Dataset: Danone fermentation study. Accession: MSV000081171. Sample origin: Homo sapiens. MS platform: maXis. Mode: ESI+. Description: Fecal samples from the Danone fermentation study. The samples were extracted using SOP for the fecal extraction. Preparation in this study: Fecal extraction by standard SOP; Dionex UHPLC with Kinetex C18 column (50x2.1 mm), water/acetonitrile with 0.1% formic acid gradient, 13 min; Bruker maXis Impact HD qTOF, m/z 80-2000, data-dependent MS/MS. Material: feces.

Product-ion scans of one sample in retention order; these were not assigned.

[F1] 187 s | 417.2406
* 89.059 : 999
* 133.086 : 945
* 144.076 : 232
* 149.059 : 532
* 155.097 : 180
* 166.091 : 317
* 177.113 : 471
* 188.104 : 262
* 211.097 : 191
* 221.138 : 209

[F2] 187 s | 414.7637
* 89.060 : 999
* 133.085 : 689
* 144.075 : 180
* 155.099 : 217
* 166.092 : 227
* 177.112 : 386
* 188.106 : 89
* 199.126 : 221
* 221.140 : 261
* 233.080 : 100

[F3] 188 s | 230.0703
* 105.033 : 560
* 106.036 : 93
* 149.059 : 154
* 150.062 : 170
* 163.029 : 79
* 179.003 : 126
* 197.011 : 242
* 207.054 : 76
* 215.024 : 296
* 230.071 : 999

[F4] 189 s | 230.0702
* 105.033 : 564
* 106.037 : 69
* 149.059 : 264
* 150.063 : 124
* 179.002 : 89
* 181.039 : 92
* 197.011 : 220
* 207.055 : 69
* 215.021 : 227
* 230.070 : 999

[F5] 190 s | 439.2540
* 89.059 : 999
* 133.085 : 924
* 144.078 : 287
* 166.090 : 559
* 177.112 : 693
* 188.104 : 274
* 199.126 : 153
* 210.113 : 155
* 221.140 : 193
* 233.077 : 665

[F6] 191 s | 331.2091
* 149.058 : 999
* 150.063 : 120
* 286.066 : 54
* 329.194 : 54
* 331.209 : 819

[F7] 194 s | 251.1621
* 81.071 : 107
* 107.072 : 88
* 111.079 : 94
* 122.069 : 94
* 129.090 : 119
* 153.060 : 91
* 175.110 : 94
* 225.074 : 97
* 235.129 : 163
* 251.163 : 999

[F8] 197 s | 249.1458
* 85.050 : 75
* 103.094 : 80
* 147.098 : 83
* 156.082 : 126
* 159.083 : 91
* 174.061 : 86
* 203.107 : 88
* 204.107 : 86
* 215.021 : 70
* 249.146 : 999

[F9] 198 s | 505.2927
* 89.058 : 951
* 133.085 : 999
* 144.079 : 217
* 166.089 : 171
* 177.113 : 567
* 188.104 : 266
* 199.124 : 126
* 210.119 : 312
* 221.139 : 279
* 232.130 : 150

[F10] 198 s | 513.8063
* 89.059 : 999
* 133.085 : 856
* 177.112 : 398
* 188.104 : 533
* 211.169 : 350
* 232.131 : 409
* 254.144 : 331
* 396.325 : 340
* 505.294 : 536
* 505.793 : 494

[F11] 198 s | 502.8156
* 89.059 : 602
* 102.067 : 144
* 133.085 : 999
* 166.093 : 286
* 177.111 : 410
* 188.106 : 239
* 199.127 : 264
* 221.137 : 405
* 265.171 : 127
* 501.262 : 151

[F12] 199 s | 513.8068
* 89.058 : 504
* 133.087 : 296
* 135.115 : 204
* 177.115 : 240
* 188.104 : 216
* 193.159 : 238
* 211.169 : 999
* 396.329 : 495
* 414.340 : 235
* 494.293 : 194

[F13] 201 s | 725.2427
* 181.051 : 171
* 182.055 : 71
* 265.048 : 42
* 335.180 : 52
* 337.111 : 69
* 383.147 : 40
* 523.198 : 38
* 721.381 : 49
* 722.240 : 66
* 725.237 : 999

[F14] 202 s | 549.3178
* 89.059 : 256
* 133.087 : 362
* 144.078 : 101
* 166.087 : 97
* 177.111 : 148
* 188.105 : 145
* 232.130 : 130
* 233.077 : 198
* 337.104 : 999
* 338.112 : 234

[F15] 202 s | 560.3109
* 89.058 : 117
* 133.087 : 122
* 166.089 : 69
* 232.125 : 69
* 549.325 : 160
* 549.830 : 98
* 557.302 : 219
* 557.826 : 153
* 558.325 : 158
* 560.309 : 999

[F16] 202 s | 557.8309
* 89.059 : 999
* 133.085 : 855
* 177.114 : 506
* 337.111 : 383
* 549.312 : 374
* 549.821 : 485
* 555.190 : 344
* 555.356 : 370
* 555.859 : 400
* 557.831 : 867

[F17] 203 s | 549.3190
* 89.060 : 153
* 133.083 : 103
* 144.078 : 60
* 177.112 : 53
* 184.074 : 42
* 233.080 : 72
* 337.103 : 999
* 338.105 : 193
* 340.116 : 42
* 357.132 : 44

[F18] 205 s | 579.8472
* 89.058 : 849
* 163.077 : 591
* 188.113 : 677
* 209.082 : 763
* 267.158 : 580
* 337.105 : 999
* 372.757 : 709
* 572.336 : 774
* 577.361 : 623
* 579.840 : 613

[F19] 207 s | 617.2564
* 149.058 : 40
* 325.154 : 48
* 335.100 : 55
* 337.105 : 93
* 365.153 : 82
* 613.370 : 39
* 614.311 : 68
* 615.261 : 55
* 615.305 : 187
* 617.260 : 999

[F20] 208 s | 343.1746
* 105.033 : 164
* 107.087 : 72
* 124.075 : 42
* 160.130 : 55
* 163.075 : 999
* 164.079 : 104
* 173.077 : 188
* 181.046 : 46
* 343.174 : 776

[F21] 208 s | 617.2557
* 89.059 : 345
* 133.084 : 417
* 202.089 : 136
* 337.108 : 133
* 365.141 : 160
* 490.228 : 199
* 491.239 : 185
* 492.245 : 134
* 615.315 : 999
* 617.261 : 622

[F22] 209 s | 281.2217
* 152.132 : 89
* 153.079 : 63
* 166.144 : 76
* 198.060 : 64
* 211.074 : 191
* 225.093 : 107
* 235.219 : 97
* 263.125 : 63
* 263.214 : 423
* 281.224 : 999

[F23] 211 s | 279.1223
* 105.068 : 94
* 113.057 : 145
* 121.055 : 97
* 123.044 : 65
* 131.048 : 90
* 149.059 : 999
* 150.060 : 142
* 261.114 : 504
* 262.114 : 104
* 279.124 : 714

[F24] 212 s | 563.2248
* 213.176 : 48
* 249.107 : 151
* 293.036 : 44
* 301.107 : 54
* 337.035 : 49
* 337.104 : 999
* 338.107 : 132
* 560.376 : 54
* 561.277 : 65
* 561.394 : 55

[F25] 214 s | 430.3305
* 105.033 : 120
* 173.073 : 108
* 233.082 : 130
* 238.076 : 126
* 290.171 : 117
* 383.181 : 111
* 407.726 : 182
* 413.217 : 126
* 428.323 : 163
* 430.336 : 999

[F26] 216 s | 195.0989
* 105.032 : 137
* 111.080 : 110
* 131.949 : 76
* 135.046 : 113
* 136.927 : 103
* 150.086 : 69
* 155.003 : 65
* 170.979 : 113
* 172.978 : 55
* 195.101 : 999

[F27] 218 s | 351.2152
* 105.034 : 34
* 123.040 : 15
* 124.075 : 16
* 153.090 : 27
* 164.977 : 13
* 228.117 : 21
* 289.099 : 16
* 340.126 : 15
* 349.195 : 135
* 351.213 : 999

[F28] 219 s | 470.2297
* 107.084 : 51
* 211.090 : 50
* 226.121 : 55
* 345.142 : 999
* 346.147 : 181
* 390.233 : 50
* 410.245 : 50
* 467.259 : 94
* 468.253 : 88
* 470.228 : 580

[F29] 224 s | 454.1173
* 158.975 : 789
* 160.972 : 512
* 162.076 : 599
* 275.039 : 727
* 277.035 : 248
* 406.302 : 182
* 438.108 : 187
* 451.273 : 341
* 452.310 : 999
* 454.116 : 259

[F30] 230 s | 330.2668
* 149.059 : 999
* 150.063 : 111
* 158.156 : 177
* 330.263 : 191

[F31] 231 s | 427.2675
* 93.070 : 86
* 145.104 : 82
* 149.099 : 102
* 177.125 : 78
* 182.173 : 94
* 212.108 : 100
* 253.139 : 84
* 355.271 : 96
* 389.272 : 86
* 427.264 : 999

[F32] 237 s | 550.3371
* 162.072 : 76
* 215.022 : 66
* 313.095 : 55
* 331.060 : 169
* 370.277 : 55
* 388.287 : 345
* 389.289 : 92
* 425.268 : 57
* 515.196 : 67
* 550.340 : 999

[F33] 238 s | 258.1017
* 105.033 : 273
* 117.091 : 133
* 160.991 : 115
* 163.076 : 311
* 164.079 : 333
* 179.002 : 155
* 197.012 : 305
* 197.083 : 320
* 215.021 : 600
* 258.102 : 999

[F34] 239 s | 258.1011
* 105.033 : 860
* 117.093 : 303
* 163.076 : 999
* 164.077 : 881
* 195.075 : 228
* 197.014 : 679
* 197.083 : 341
* 206.090 : 278
* 215.020 : 531
* 258.104 : 970

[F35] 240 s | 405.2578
* 195.117 : 193
* 211.150 : 333
* 217.146 : 263
* 245.138 : 288
* 305.223 : 258
* 323.240 : 313
* 351.233 : 350
* 369.242 : 599
* 387.246 : 999
* 388.247 : 199

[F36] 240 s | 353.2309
* 159.120 : 50
* 177.140 : 31
* 213.167 : 56
* 305.123 : 36
* 311.026 : 32
* 315.202 : 49
* 333.204 : 36
* 336.250 : 50
* 351.218 : 89
* 353.228 : 999

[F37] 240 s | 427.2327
* 125.095 : 118
* 173.117 : 134
* 195.140 : 155
* 217.144 : 160
* 229.072 : 93
* 285.078 : 108
* 412.320 : 342
* 413.323 : 95
* 425.216 : 121
* 427.232 : 999

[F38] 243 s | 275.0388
* 91.053 : 44
* 128.063 : 57
* 129.069 : 267
* 158.976 : 999
* 159.979 : 122
* 160.974 : 309
* 275.040 : 298

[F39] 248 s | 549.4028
* 158.093 : 43
* 175.118 : 82
* 233.075 : 38
* 337.105 : 250
* 338.115 : 78
* 527.198 : 47
* 531.392 : 67
* 547.320 : 47
* 547.361 : 49
* 549.399 : 999

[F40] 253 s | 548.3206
* 233.076 : 136
* 337.106 : 999
* 338.105 : 190
* 447.252 : 102
* 466.292 : 68
* 527.204 : 78
* 530.307 : 182
* 531.327 : 118
* 533.328 : 73
* 548.323 : 364

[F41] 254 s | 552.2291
* 395.219 : 326
* 413.234 : 404
* 431.245 : 217
* 493.196 : 222
* 511.193 : 192
* 529.215 : 999
* 530.216 : 175
* 534.334 : 175
* 547.217 : 181
* 550.330 : 145

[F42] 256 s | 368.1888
* 89.892 : 114
* 132.012 : 519
* 160.114 : 126
* 231.070 : 101
* 243.194 : 119
* 301.275 : 103
* 322.189 : 289
* 366.110 : 201
* 366.143 : 878
* 368.192 : 999

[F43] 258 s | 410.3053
* 101.060 : 172
* 147.098 : 125
* 149.065 : 119
* 193.097 : 131
* 253.196 : 122
* 271.213 : 149
* 327.094 : 131
* 390.866 : 122
* 408.287 : 235
* 410.308 : 999

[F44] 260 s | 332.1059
* 105.033 : 98
* 140.013 : 157
* 149.060 : 999
* 150.063 : 96
* 177.028 : 241
* 332.107 : 512

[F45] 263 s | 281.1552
* 165.072 : 121
* 181.066 : 181
* 197.064 : 228
* 199.074 : 249
* 207.079 : 165
* 211.076 : 666
* 212.080 : 144
* 225.089 : 370
* 263.154 : 144
* 281.155 : 999

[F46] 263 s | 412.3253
* 150.075 : 486
* 192.096 : 500
* 195.115 : 540
* 288.070 : 459
* 296.112 : 675
* 330.133 : 527
* 330.222 : 661
* 375.283 : 594
* 394.256 : 500
* 394.317 : 999

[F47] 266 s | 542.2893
* 95.047 : 41
* 162.112 : 999
* 163.118 : 110
* 337.101 : 48
* 339.164 : 40
* 483.217 : 82
* 539.319 : 59
* 540.363 : 42
* 542.290 : 244

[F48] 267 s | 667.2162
* 337.102 : 383
* 338.110 : 66
* 353.100 : 999
* 354.103 : 190
* 355.108 : 42

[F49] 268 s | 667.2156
* 337.104 : 604
* 338.104 : 137
* 353.098 : 999
* 354.103 : 189

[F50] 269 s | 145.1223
* 83.047 : 135
* 89.058 : 375
* 90.066 : 103
* 101.054 : 50
* 103.079 : 100
* 117.085 : 88
* 118.063 : 59
* 121.076 : 88
* 122.020 : 62
* 145.124 : 999

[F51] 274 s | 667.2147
* 189.111 : 81
* 227.145 : 61
* 335.184 : 109
* 337.106 : 991
* 338.106 : 219
* 351.196 : 61
* 353.099 : 999
* 354.095 : 119
* 355.111 : 61
* 665.420 : 66

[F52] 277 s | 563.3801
* 117.082 : 32
* 172.133 : 50
* 268.896 : 35
* 291.107 : 34
* 335.092 : 36
* 338.105 : 60
* 355.265 : 47
* 465.321 : 34
* 561.341 : 122
* 563.373 : 999

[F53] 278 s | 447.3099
* 159.118 : 96
* 183.108 : 90
* 235.149 : 76
* 239.179 : 78
* 269.192 : 83
* 411.288 : 189
* 412.294 : 128
* 427.260 : 74
* 445.253 : 85
* 447.314 : 999

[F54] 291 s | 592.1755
* 138.085 : 63
* 287.003 : 115
* 302.017 : 55
* 307.091 : 135
* 393.056 : 54
* 453.080 : 63
* 455.083 : 96
* 575.154 : 62
* 589.378 : 67
* 592.177 : 999

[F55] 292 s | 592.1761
* 246.144 : 90
* 259.004 : 85
* 287.001 : 160
* 304.015 : 117
* 393.058 : 105
* 455.082 : 103
* 456.085 : 80
* 467.090 : 85
* 589.419 : 101
* 592.177 : 999

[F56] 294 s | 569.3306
* 227.126 : 56
* 230.024 : 52
* 359.241 : 79
* 381.221 : 97
* 409.215 : 81
* 547.231 : 108
* 548.246 : 53
* 551.426 : 69
* 553.403 : 59
* 569.329 : 999

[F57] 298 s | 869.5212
* 391.277 : 72
* 411.251 : 225
* 412.244 : 51
* 413.265 : 999
* 414.263 : 195
* 431.286 : 45

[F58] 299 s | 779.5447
* 325.252 : 459
* 326.256 : 128
* 353.248 : 198
* 355.262 : 127
* 371.258 : 999
* 372.262 : 283
* 373.271 : 164
* 389.269 : 722
* 390.272 : 193
* 391.283 : 266

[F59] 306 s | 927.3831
* 247.931 : 114
* 305.192 : 50
* 687.306 : 52
* 807.339 : 87
* 867.367 : 105
* 868.372 : 83
* 923.009 : 221
* 923.436 : 51
* 924.006 : 141
* 927.383 : 999

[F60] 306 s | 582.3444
* 165.054 : 57
* 178.084 : 106
* 194.079 : 97
* 195.086 : 129
* 337.105 : 84
* 363.209 : 53
* 388.290 : 55
* 564.318 : 49
* 579.350 : 101
* 582.342 : 999

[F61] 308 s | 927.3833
* 165.069 : 66
* 247.144 : 60
* 305.188 : 71
* 748.329 : 82
* 807.352 : 75
* 867.364 : 201
* 868.385 : 65
* 923.013 : 356
* 924.030 : 125
* 927.383 : 999

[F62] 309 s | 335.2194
* 149.061 : 128
* 150.059 : 89
* 151.063 : 86
* 195.916 : 68
* 215.022 : 73
* 267.890 : 70
* 275.040 : 75
* 301.198 : 59
* 333.210 : 122
* 335.221 : 999

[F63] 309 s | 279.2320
* 81.068 : 136
* 107.084 : 159
* 123.117 : 146
* 125.095 : 95
* 135.114 : 105
* 137.043 : 97
* 243.211 : 125
* 261.221 : 138
* 268.135 : 90
* 279.233 : 999

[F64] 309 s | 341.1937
* 105.034 : 158
* 163.075 : 916
* 164.075 : 44
* 216.992 : 38
* 339.108 : 239
* 341.193 : 999

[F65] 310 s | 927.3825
* 263.141 : 85
* 305.188 : 159
* 627.281 : 88
* 747.337 : 83
* 867.354 : 137
* 868.369 : 88
* 869.371 : 87
* 923.008 : 650
* 924.000 : 317
* 927.384 : 999

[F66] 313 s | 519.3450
* 141.066 : 316
* 301.167 : 27
* 417.302 : 26
* 439.322 : 35
* 459.316 : 45
* 511.804 : 26
* 517.316 : 76
* 517.350 : 60
* 517.391 : 114
* 519.342 : 999

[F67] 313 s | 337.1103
* 80.076 : 46
* 284.958 : 40
* 294.240 : 47
* 335.155 : 42
* 335.221 : 999

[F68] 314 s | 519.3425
* 141.065 : 374
* 142.070 : 48
* 357.280 : 21
* 417.311 : 82
* 449.248 : 39
* 467.270 : 36
* 516.338 : 22
* 517.322 : 37
* 517.365 : 34
* 519.341 : 999

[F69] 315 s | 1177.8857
* 339.268 : 63
* 357.279 : 999
* 358.282 : 261
* 375.289 : 132
* 785.593 : 349
* 786.596 : 179
* 787.600 : 48

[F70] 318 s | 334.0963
* 105.033 : 115
* 149.059 : 999
* 150.063 : 136
* 334.097 : 282

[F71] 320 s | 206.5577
* 77.037 : 118
* 105.033 : 999
* 106.036 : 161
* 148.089 : 158
* 165.111 : 185
* 178.999 : 169
* 195.045 : 257
* 196.123 : 230
* 197.011 : 174
* 204.056 : 284

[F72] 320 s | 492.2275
* 105.033 : 114
* 149.059 : 208
* 160.990 : 44
* 179.002 : 42
* 197.011 : 89
* 215.024 : 71
* 334.097 : 999
* 335.099 : 119
* 335.170 : 42
* 475.106 : 97

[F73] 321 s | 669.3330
* 337.103 : 177
* 337.200 : 112
* 353.081 : 449
* 354.076 : 127
* 355.082 : 92
* 355.218 : 310
* 356.220 : 117
* 373.225 : 999
* 391.238 : 464
* 669.334 : 640

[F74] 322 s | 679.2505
* 337.106 : 534
* 338.108 : 75
* 365.135 : 999
* 366.138 : 218

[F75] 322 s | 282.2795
* 137.141 : 81
* 141.091 : 100
* 159.095 : 111
* 197.013 : 100
* 231.146 : 83
* 249.051 : 79
* 255.173 : 88
* 267.058 : 95
* 272.114 : 130
* 282.282 : 999

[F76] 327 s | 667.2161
* 233.078 : 49
* 337.104 : 999
* 338.107 : 156
* 339.252 : 160
* 353.100 : 116
* 355.220 : 46
* 373.227 : 114

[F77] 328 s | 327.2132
* 95.086 : 67
* 98.986 : 113
* 99.078 : 107
* 149.062 : 69
* 163.112 : 86
* 177.086 : 71
* 198.054 : 69
* 199.106 : 76
* 213.140 : 78
* 327.215 : 999

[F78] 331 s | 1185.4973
* 81.029 : 52
* 221.118 : 53
* 397.117 : 45
* 945.412 : 56
* 1005.437 : 89
* 1065.447 : 56
* 1066.449 : 46
* 1125.469 : 164
* 1126.485 : 80
* 1185.492 : 999

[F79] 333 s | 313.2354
* 105.034 : 110
* 149.059 : 999
* 150.061 : 53
* 279.232 : 43
* 293.212 : 270
* 294.214 : 96
* 313.234 : 504

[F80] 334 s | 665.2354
* 337.103 : 483
* 338.107 : 75
* 351.119 : 999
* 352.123 : 184

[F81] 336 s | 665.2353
* 337.104 : 941
* 338.106 : 150
* 338.307 : 44
* 351.120 : 999
* 352.122 : 234

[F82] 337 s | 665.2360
* 337.104 : 902
* 338.109 : 165
* 351.121 : 999
* 352.122 : 199
* 353.122 : 41
* 663.427 : 79
* 663.488 : 48

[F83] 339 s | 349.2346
* 123.005 : 109
* 139.005 : 69
* 149.061 : 102
* 163.075 : 104
* 165.079 : 88
* 223.065 : 90
* 255.108 : 81
* 270.926 : 81
* 314.231 : 74
* 349.235 : 999

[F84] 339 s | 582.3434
* 89.059 : 180
* 151.035 : 102
* 167.068 : 152
* 179.067 : 100
* 195.088 : 250
* 231.164 : 102
* 579.344 : 255
* 579.393 : 102
* 580.369 : 180
* 582.349 : 999

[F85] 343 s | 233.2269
* 81.069 : 112
* 95.084 : 240
* 105.033 : 154
* 121.102 : 286
* 135.119 : 168
* 137.130 : 99
* 151.147 : 207
* 179.009 : 128
* 198.013 : 99
* 233.224 : 999

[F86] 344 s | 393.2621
* 85.103 : 32
* 118.053 : 37
* 178.066 : 27
* 224.214 : 27
* 243.176 : 26
* 256.114 : 36
* 343.154 : 33
* 353.261 : 28
* 391.253 : 48
* 393.263 : 999

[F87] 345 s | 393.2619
* 166.126 : 27
* 167.081 : 24
* 331.138 : 31
* 335.141 : 27
* 337.181 : 38
* 351.164 : 66
* 352.174 : 37
* 353.270 : 27
* 391.243 : 36
* 393.262 : 999

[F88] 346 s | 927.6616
* 317.180 : 247
* 335.189 : 999
* 336.194 : 151
* 353.200 : 945
* 354.202 : 181
* 371.210 : 112
* 595.407 : 175
* 631.425 : 747
* 632.426 : 329
* 633.433 : 97

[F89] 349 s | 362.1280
* 105.032 : 327
* 163.075 : 999
* 164.079 : 137
* 362.128 : 220

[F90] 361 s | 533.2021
* 105.033 : 81
* 163.076 : 127
* 215.022 : 41
* 301.110 : 50
* 362.129 : 999
* 363.133 : 109
* 399.111 : 89
* 503.138 : 135
* 504.142 : 47
* 521.147 : 52

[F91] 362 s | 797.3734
* 365.135 : 526
* 366.142 : 80
* 455.226 : 999
* 456.231 : 207
* 457.230 : 40
* 793.475 : 115
* 793.982 : 153
* 794.476 : 53

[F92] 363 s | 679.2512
* 89.059 : 41
* 337.105 : 345
* 338.109 : 80
* 365.136 : 999
* 366.140 : 196

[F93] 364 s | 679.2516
* 337.104 : 320
* 338.110 : 41
* 365.136 : 999
* 366.139 : 254

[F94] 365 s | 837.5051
* 89.059 : 50
* 133.085 : 57
* 177.113 : 68
* 247.207 : 47
* 291.230 : 46
* 495.257 : 26
* 794.951 : 26
* 835.028 : 397
* 835.526 : 453
* 837.502 : 999

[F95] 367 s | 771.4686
* 89.059 : 83
* 133.085 : 106
* 177.112 : 59
* 247.206 : 56
* 291.232 : 42
* 399.288 : 41
* 768.461 : 36
* 768.985 : 444
* 769.487 : 387
* 771.465 : 999

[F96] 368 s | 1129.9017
* 195.138 : 56
* 249.185 : 48
* 323.273 : 55
* 341.284 : 115
* 359.295 : 999
* 360.298 : 250
* 735.592 : 72
* 753.603 : 331
* 754.607 : 171
* 755.611 : 49

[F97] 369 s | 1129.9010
* 163.148 : 43
* 195.137 : 48
* 263.200 : 42
* 323.273 : 56
* 341.284 : 116
* 359.294 : 999
* 360.298 : 252
* 735.591 : 59
* 753.603 : 280
* 754.606 : 150

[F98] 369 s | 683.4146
* 89.060 : 72
* 133.086 : 104
* 177.113 : 54
* 221.137 : 38
* 247.207 : 34
* 291.232 : 45
* 672.422 : 40
* 680.932 : 374
* 681.433 : 233
* 683.410 : 999

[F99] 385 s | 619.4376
* 319.225 : 170
* 321.240 : 116
* 323.255 : 999
* 324.258 : 81
* 617.425 : 65
* 619.440 : 908

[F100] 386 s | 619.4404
* 95.084 : 18
* 298.284 : 26
* 319.223 : 78
* 321.240 : 89
* 322.245 : 17
* 323.255 : 352
* 324.259 : 19
* 617.423 : 47
* 619.439 : 999
